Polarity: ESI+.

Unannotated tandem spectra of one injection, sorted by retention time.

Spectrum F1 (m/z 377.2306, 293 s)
pk 67.0547 60
pk 69.0702 56
pk 79.0545 68
pk 81.0700 74
pk 86.0965 63
pk 93.0699 102
pk 95.0855 157
pk 105.0699 63
pk 107.0857 86
pk 109.1009 55
pk 121.1018 57
pk 135.1168 64
pk 359.2690 57
pk 377.2313 999

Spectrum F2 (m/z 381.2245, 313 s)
pk 51.9128 18
pk 70.0656 30
pk 72.0811 31
pk 79.0540 27
pk 81.0699 29
pk 91.0542 30
pk 91.9287 57
pk 105.0840 29
pk 240.1112 28
pk 256.1768 43
pk 363.3001 47
pk 381.2235 999

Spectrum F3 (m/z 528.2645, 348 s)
pk 136.0482 999
pk 140.0680 56
pk 228.0029 58
pk 380.1847 60
pk 408.1766 77
pk 409.1863 67
pk 410.1907 103
pk 411.1979 697
pk 426.1862 60
pk 428.2010 314
pk 429.2079 540
pk 446.2125 460
pk 447.2157 207
pk 452.2012 71

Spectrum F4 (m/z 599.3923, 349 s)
pk 140.0686 58
pk 146.0602 602
pk 147.0639 34
pk 162.0551 154
pk 163.0579 29
pk 174.0551 394
pk 183.0861 30
pk 190.0495 53
pk 192.0655 999
pk 208.0603 114
pk 260.2005 29
pk 355.2639 261
pk 541.9875 31
pk 599.3909 559

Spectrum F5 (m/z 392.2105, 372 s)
pk 57.0704 28
pk 71.0858 163
pk 81.0705 29
pk 90.9765 104
pk 149.0234 999
pk 150.0267 171
pk 167.0337 54
pk 307.1948 45
pk 325.2045 370
pk 343.2137 46
pk 351.1844 494
pk 352.1884 37
pk 369.1954 745
pk 370.1980 42

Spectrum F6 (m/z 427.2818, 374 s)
pk 89.0599 987
pk 93.0699 541
pk 95.0854 999
pk 107.0856 553
pk 123.1172 670
pk 133.0859 529
pk 135.1166 575
pk 149.0963 487
pk 149.1328 581
pk 161.1320 638
pk 177.1642 733
pk 201.1637 600
pk 203.1805 551
pk 258.8916 512

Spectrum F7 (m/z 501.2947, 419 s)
pk 177.0551 130
pk 191.9764 23
pk 373.8848 24
pk 410.0201 34
pk 501.2946 999

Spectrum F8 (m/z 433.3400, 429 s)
pk 57.0887 22
pk 80.9480 29
pk 90.9766 49
pk 112.9999 153
pk 121.1012 28
pk 162.0216 37
pk 169.0262 90
pk 216.9639 26
pk 250.9515 23
pk 403.4710 22
pk 430.1396 28
pk 433.3399 999

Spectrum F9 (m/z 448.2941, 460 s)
pk 90.9766 217
pk 99.8802 51
pk 205.0396 58
pk 287.1078 56
pk 299.2343 397
pk 426.8208 57
pk 448.2947 999

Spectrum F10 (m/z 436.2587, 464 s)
pk 90.9765 340
pk 112.9997 234
pk 143.1796 55
pk 169.0263 305
pk 172.0500 67
pk 184.8882 69
pk 220.9343 105
pk 249.0055 56
pk 287.1975 999
pk 288.9234 77
pk 298.3639 65
pk 436.2577 975

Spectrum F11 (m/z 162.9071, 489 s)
pk 121.0754 523
pk 122.0713 999

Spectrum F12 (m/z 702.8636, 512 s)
pk 90.9769 577
pk 139.9998 51
pk 158.9644 500
pk 226.9518 999
pk 362.9275 101
pk 409.1093 68
pk 607.5008 65

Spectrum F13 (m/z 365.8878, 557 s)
pk 62.9822 229
pk 90.9768 230
pk 91.0867 43
pk 129.9877 999
pk 184.8890 293
pk 316.9870 52
